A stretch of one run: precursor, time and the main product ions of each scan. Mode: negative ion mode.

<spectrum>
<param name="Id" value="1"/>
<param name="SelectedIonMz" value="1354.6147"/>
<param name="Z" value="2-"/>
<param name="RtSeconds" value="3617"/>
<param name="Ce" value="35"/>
<moz>1231.608 1232.517 1273.539 1274.557 1275.555 1314.929 1316.472 1331.501 1332.511 1336.900 1373.442 1393.600 1394.542 1435.581 1436.540 1477.423 1478.417</moz>
<ab>132 98 999 769 11 17 12 19 15 13 20 29 11 792 696 129 132</ab>
</spectrum>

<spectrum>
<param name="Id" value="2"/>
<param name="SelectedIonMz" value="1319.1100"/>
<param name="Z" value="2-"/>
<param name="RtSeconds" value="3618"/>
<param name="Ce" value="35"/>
<moz>1159.561 1201.499 1202.542 1243.316 1274.580 1300.485 1363.541 1393.678 1433.565 1435.529 1477.461</moz>
<ab>67 999 14 14 32 57 11 47 23 899 45</ab>
</spectrum>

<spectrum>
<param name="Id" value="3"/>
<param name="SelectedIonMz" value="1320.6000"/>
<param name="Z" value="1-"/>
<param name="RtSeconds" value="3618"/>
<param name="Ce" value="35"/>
<moz>1030.171 1098.528 1100.015 1139.438 1159.519 1160.597 1161.705 1201.023 1201.628 1202.584 1203.599 1204.631 1244.226 1257.474 1276.420 1297.613 1301.571 1302.578</moz>
<ab>11 22 14 12 37 60 29 56 604 999 546 58 38 15 24 20 31 25</ab>
</spectrum>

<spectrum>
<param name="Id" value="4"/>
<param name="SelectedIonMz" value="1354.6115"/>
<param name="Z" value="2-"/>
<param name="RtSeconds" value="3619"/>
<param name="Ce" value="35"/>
<moz>1231.588 1232.536 1273.636 1274.621 1276.753 1313.292 1332.097 1336.708 1373.691 1374.584 1393.723 1394.674 1435.543 1436.565 1477.407 1478.527</moz>
<ab>148 110 999 881 11 23 18 11 39 22 16 17 866 797 137 133</ab>
</spectrum>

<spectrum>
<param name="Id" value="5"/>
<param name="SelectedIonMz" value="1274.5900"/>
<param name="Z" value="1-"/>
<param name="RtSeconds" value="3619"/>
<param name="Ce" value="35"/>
<moz>863.401 877.327 881.505 923.456 924.540 967.589 1007.476 1025.475 1026.593 1043.524 1044.557 1061.519 1067.485 1068.573 1085.380 1086.512 1093.526 1094.392 1213.522 1214.710 1231.486 1232.565</moz>
<ab>214 114 168 196 145 180 173 626 333 683 337 169 282 108 278 187 416 126 306 172 999 646</ab>
</spectrum>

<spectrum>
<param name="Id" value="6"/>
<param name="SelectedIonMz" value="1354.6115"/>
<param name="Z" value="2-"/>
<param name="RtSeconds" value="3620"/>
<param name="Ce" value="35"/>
<moz>746.605 905.910 993.674 1019.728 1107.536 1206.364 1221.511 1249.702 1274.722 1292.001 1300.681 1309.647 1318.375 1322.542 1323.212 1331.450 1332.417 1335.783 1336.584 1433.844 1920.321 1997.761</moz>
<ab>166 234 169 165 280 221 291 372 385 321 181 704 160 326 613 652 366 999 613 546 208 207</ab>
</spectrum>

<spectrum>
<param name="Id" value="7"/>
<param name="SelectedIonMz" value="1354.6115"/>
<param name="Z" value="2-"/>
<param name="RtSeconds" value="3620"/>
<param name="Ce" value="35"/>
<moz>1211.430 1231.586 1232.497 1233.492 1273.568 1274.550 1275.568 1315.040 1331.445 1373.519 1374.448 1393.621 1394.612 1434.959 1435.574 1436.514 1437.725 1477.417 1478.458</moz>
<ab>12 118 81 10 999 836 62 15 10 24 28 28 31 70 808 945 41 80 113</ab>
</spectrum>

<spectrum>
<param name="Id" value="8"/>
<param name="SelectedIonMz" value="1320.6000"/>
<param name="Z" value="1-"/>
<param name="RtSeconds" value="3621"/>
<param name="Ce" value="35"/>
<moz>797.491 955.593 1044.561 1125.810 1141.901 1159.405 1161.992 1201.696 1202.745 1203.630 1204.610 1233.797 1244.502 1271.794 1275.593 1277.722 1289.016 1290.189 1298.123 1299.361 1301.607 1302.737</moz>
<ab>34 29 43 32 36 36 134 730 999 540 141 27 27 27 118 41 100 38 47 47 250 56</ab>
</spectrum>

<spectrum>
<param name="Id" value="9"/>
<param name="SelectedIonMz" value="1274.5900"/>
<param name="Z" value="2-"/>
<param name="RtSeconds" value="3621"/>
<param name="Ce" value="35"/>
<moz>877.494 923.518 967.364 968.408 1007.482 1009.335 1025.464 1026.574 1043.450 1044.468 1061.659 1067.551 1068.661 1085.443 1086.432 1093.510 1094.581 1213.514 1214.720 1231.606 1232.635 1998.768</moz>
<ab>204 463 276 179 386 232 733 584 668 589 314 282 149 594 350 436 242 375 266 999 712 666</ab>
</spectrum>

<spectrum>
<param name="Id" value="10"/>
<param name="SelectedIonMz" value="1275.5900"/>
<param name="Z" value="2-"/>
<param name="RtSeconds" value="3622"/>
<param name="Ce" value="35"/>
<moz>882.607 924.459 967.473 968.444 1007.612 1008.597 1026.584 1027.484 1043.585 1044.491 1045.599 1052.144 1062.531 1068.618 1086.443 1087.549 1094.578 1095.418 1214.625 1215.485 1232.546 1233.583</moz>
<ab>170 255 165 236 159 226 740 291 143 698 366 179 179 172 472 152 385 142 495 204 999 582</ab>
</spectrum>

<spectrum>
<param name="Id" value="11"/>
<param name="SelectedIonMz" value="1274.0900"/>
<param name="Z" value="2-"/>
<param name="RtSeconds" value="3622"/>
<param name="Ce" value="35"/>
<moz>719.413 809.462 827.466 845.575 863.574 877.562 881.578 923.453 967.453 989.517 1007.475 1008.944 1025.518 1026.531 1043.508 1044.507 1061.691 1067.482 1085.534 1093.405 1213.409 1231.535</moz>
<ab>88 70 94 112 180 83 213 256 254 118 230 76 696 102 553 77 147 240 292 269 269 999</ab>
</spectrum>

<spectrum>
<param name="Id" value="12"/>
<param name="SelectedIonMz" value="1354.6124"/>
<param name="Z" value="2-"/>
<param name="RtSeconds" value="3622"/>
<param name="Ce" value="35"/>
<moz>1231.528 1232.598 1273.572 1274.542 1275.554 1310.631 1314.861 1316.456 1331.534 1332.565 1336.506 1337.254 1373.409 1374.243 1393.498 1394.591 1417.177 1433.563 1435.552 1436.578 1477.466 1478.556</moz>
<ab>173 73 879 599 20 20 35 13 26 24 64 20 12 12 28 23 18 19 999 656 154 76</ab>
</spectrum>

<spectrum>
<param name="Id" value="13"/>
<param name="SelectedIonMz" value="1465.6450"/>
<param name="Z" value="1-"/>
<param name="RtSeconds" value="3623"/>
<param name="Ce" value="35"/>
<moz>587.227 913.203 985.439 1012.462 1014.044 1063.687 1137.655 1206.534 1306.940 1321.839 1384.607 1398.715 1400.693 1403.530 1420.876 1421.699 1423.513 1428.664 1433.763 1445.756 1446.873 1447.525</moz>
<ab>252 193 179 400 203 253 225 208 999 357 218 220 208 193 399 251 223 168 234 823 961 259</ab>
</spectrum>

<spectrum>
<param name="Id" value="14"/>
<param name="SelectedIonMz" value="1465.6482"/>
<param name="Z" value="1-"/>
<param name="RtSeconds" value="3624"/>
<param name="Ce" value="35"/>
<moz>452.409 665.640 839.370 854.290 995.876 1045.776 1092.637 1136.777 1165.662 1202.953 1217.723 1252.776 1306.563 1400.685 1421.210 1434.272 1435.469 1438.457 1445.197 1445.846 1446.826 1447.940</moz>
<ab>190 302 175 336 234 163 193 250 203 169 222 221 182 351 862 570 538 320 999 270 376 275</ab>
</spectrum>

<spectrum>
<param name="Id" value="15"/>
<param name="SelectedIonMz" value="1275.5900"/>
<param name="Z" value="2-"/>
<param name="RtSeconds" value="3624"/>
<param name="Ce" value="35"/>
<moz>864.478 882.585 923.438 924.495 968.544 1008.503 1009.397 1010.436 1025.737 1026.521 1027.626 1044.533 1045.584 1062.576 1068.543 1086.576 1094.494 1095.585 1214.583 1215.613 1232.525 1233.577</moz>
<ab>178 177 150 277 250 268 179 150 179 836 224 614 270 157 261 471 460 180 416 152 999 401</ab>
</spectrum>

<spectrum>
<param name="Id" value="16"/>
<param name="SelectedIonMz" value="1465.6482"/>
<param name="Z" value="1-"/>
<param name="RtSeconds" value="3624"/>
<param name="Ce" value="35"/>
<moz>609.393 672.507 774.610 846.955 872.456 952.720 1084.433 1105.968 1141.507 1144.857 1246.727 1282.126 1305.900 1316.733 1336.516 1338.127 1388.746 1417.304 1420.620 1431.952 1447.743 1448.916</moz>
<ab>297 136 150 173 351 127 175 508 137 104 257 666 804 154 141 99 119 346 579 187 399 999</ab>
</spectrum>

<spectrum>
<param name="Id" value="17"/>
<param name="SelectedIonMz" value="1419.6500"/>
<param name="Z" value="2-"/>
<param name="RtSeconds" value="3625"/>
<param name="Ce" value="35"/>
<moz>863.488 877.450 881.537 923.426 1007.524 1009.489 1025.557 1043.484 1067.630 1075.092 1093.541 1135.463 1153.457 1171.608 1189.518 1213.571 1231.469 1273.389 1359.390 1377.537 1400.873 1401.574</moz>
<ab>221 216 114 251 113 134 334 182 125 152 225 159 412 997 532 731 788 609 393 999 119 834</ab>
</spectrum>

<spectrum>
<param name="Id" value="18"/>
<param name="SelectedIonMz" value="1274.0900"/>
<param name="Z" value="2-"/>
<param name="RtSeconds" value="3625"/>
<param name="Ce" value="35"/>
<moz>719.559 749.518 863.694 877.461 881.502 923.444 967.344 989.612 1007.557 1009.292 1025.433 1026.531 1043.495 1044.467 1061.573 1067.560 1085.512 1093.519 1213.521 1214.563 1231.547 1232.587</moz>
<ab>103 106 129 85 165 321 206 106 193 160 623 167 693 103 187 290 375 477 304 101 999 157</ab>
</spectrum>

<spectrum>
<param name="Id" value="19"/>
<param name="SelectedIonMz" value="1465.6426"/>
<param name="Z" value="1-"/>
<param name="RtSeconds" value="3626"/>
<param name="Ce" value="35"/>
<moz>767.742 922.353 1010.727 1172.932 1174.441 1314.969 1349.608 1401.698 1403.615 1404.858 1420.973 1429.430 1431.817 1435.036 1445.597 1446.845 1448.592</moz>
<ab>95 207 67 131 179 253 214 86 105 214 539 151 413 68 430 999 114</ab>
</spectrum>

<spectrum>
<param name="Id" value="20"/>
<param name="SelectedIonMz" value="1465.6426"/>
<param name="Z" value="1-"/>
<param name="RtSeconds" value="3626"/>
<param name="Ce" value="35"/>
<moz>803.476 838.172 910.717 992.449 1067.676 1093.845 1121.217 1150.814 1205.763 1222.486 1295.784 1306.123 1348.582 1400.835 1404.342 1418.039 1420.305 1423.026 1433.170 1436.938 1447.454 1448.435</moz>
<ab>194 150 135 630 152 322 151 219 329 130 126 953 176 221 157 185 135 460 166 178 631 999</ab>
</spectrum>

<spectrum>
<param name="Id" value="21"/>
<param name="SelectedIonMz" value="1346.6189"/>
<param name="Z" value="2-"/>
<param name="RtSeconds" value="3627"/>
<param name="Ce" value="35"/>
<moz>1169.396 1231.494 1273.470 1315.322 1328.849 1357.577 1377.610 1418.985 1419.592 1420.326 1461.369</moz>
<ab>23 174 999 13 24 25 42 59 774 11 111</ab>
</spectrum>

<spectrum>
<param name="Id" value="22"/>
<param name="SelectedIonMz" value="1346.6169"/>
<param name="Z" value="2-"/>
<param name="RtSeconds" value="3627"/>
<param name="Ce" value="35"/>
<moz>1169.355 1189.488 1231.559 1232.656 1273.561 1274.579 1315.454 1316.407 1328.697 1329.479 1357.392 1358.451 1377.583 1378.621 1419.537 1420.533 1461.377 1462.534 1990.805</moz>
<ab>16 11 153 112 999 758 34 39 19 11 32 21 33 36 843 742 99 97 21</ab>
</spectrum>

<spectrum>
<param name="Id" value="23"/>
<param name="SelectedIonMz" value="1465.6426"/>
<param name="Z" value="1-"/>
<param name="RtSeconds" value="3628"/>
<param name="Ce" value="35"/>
<moz>768.409 800.368 839.456 887.696 979.614 1034.479 1122.528 1297.825 1313.616 1351.600 1363.750 1366.564 1402.784 1405.882 1420.608 1423.860 1425.157 1428.123 1436.226 1443.112 1444.850 1449.566</moz>
<ab>122 101 91 81 186 112 81 615 106 77 136 127 91 106 156 127 999 214 334 227 599 751</ab>
</spectrum>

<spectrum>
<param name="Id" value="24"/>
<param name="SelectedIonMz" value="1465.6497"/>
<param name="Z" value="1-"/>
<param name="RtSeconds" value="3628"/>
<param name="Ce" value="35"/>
<moz>920.027 941.507 1020.494 1072.962 1176.559 1205.999 1231.486 1254.073 1277.732 1282.525 1306.140 1333.079 1350.649 1421.620 1429.797 1430.701 1432.886 1434.537 1435.511 1443.630 1445.512 1447.779</moz>
<ab>135 90 399 178 108 230 242 165 93 159 160 267 129 136 94 101 226 249 195 152 999 721</ab>
</spectrum>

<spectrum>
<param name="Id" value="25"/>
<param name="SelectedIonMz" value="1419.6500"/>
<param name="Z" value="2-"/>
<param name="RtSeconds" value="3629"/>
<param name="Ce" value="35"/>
<moz>863.327 877.533 923.473 967.594 1007.319 1025.554 1043.475 1067.639 1075.332 1085.554 1093.442 1135.585 1153.541 1171.513 1189.570 1213.645 1231.518 1255.541 1273.472 1359.449 1377.578 1401.558</moz>
<ab>212 188 245 152 108 224 175 158 136 164 190 284 515 999 491 612 812 189 545 225 935 836</ab>
</spectrum>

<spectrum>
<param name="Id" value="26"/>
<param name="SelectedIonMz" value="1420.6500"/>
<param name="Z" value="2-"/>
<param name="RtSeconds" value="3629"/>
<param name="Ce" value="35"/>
<moz>863.427 923.488 1025.431 1093.580 1153.524 1154.558 1171.509 1172.628 1189.518 1190.492 1213.496 1214.479 1231.481 1232.544 1273.453 1274.549 1359.457 1377.536 1378.628 1401.417 1402.555 1995.362</moz>
<ab>266 257 238 223 518 214 834 402 444 217 588 283 658 430 657 239 280 999 415 741 450 579</ab>
</spectrum>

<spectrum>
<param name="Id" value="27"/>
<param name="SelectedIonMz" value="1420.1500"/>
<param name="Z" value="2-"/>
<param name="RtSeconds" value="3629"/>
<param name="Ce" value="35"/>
<moz>863.439 877.470 919.343 923.606 967.474 1007.416 1009.509 1025.493 1085.446 1093.490 1135.676 1153.469 1171.530 1189.604 1213.535 1231.456 1255.467 1273.569 1315.357 1359.527 1377.618 1401.462</moz>
<ab>153 148 125 113 113 144 143 253 131 245 106 460 892 463 524 733 107 418 179 137 999 611</ab>
</spectrum>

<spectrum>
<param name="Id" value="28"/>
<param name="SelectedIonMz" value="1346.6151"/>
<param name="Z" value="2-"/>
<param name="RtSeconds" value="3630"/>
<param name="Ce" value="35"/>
<moz>966.588 1189.542 1231.584 1273.526 1302.656 1315.507 1316.456 1328.650 1357.620 1377.797 1401.065 1401.884 1419.544 1461.409</moz>
<ab>10 13 181 999 24 34 11 32 35 14 13 11 778 94</ab>
</spectrum>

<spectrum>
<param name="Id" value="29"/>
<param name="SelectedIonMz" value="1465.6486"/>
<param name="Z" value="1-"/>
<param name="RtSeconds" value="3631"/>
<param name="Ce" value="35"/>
<moz>825.409 881.515 911.568 1045.637 1059.781 1072.830 1158.065 1249.734 1294.832 1304.326 1305.948 1338.230 1338.851 1354.800 1367.308 1408.122 1423.037 1427.023 1436.105 1438.172 1445.309 1449.422</moz>
<ab>166 191 155 284 259 164 210 239 205 161 850 173 163 287 803 316 194 451 999 159 236 930</ab>
</spectrum>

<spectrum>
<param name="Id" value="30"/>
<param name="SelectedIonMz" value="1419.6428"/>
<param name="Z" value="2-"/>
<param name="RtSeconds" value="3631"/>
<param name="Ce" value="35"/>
<moz>967.524 1025.452 1085.551 1093.562 1135.542 1153.428 1171.527 1172.542 1189.531 1190.676 1213.527 1214.562 1231.453 1232.498 1255.376 1273.504 1359.610 1377.558 1378.625 1401.480 1402.558 1993.456</moz>
<ab>77 142 72 98 67 115 313 187 210 92 290 126 371 126 80 257 66 400 247 300 208 999</ab>
</spectrum>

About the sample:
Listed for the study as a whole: food metagenome, blank sample
Mass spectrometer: LTQ-FT (Thermo Fisher Scientific)
Run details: food: Natto; organism: food metagenome
Project: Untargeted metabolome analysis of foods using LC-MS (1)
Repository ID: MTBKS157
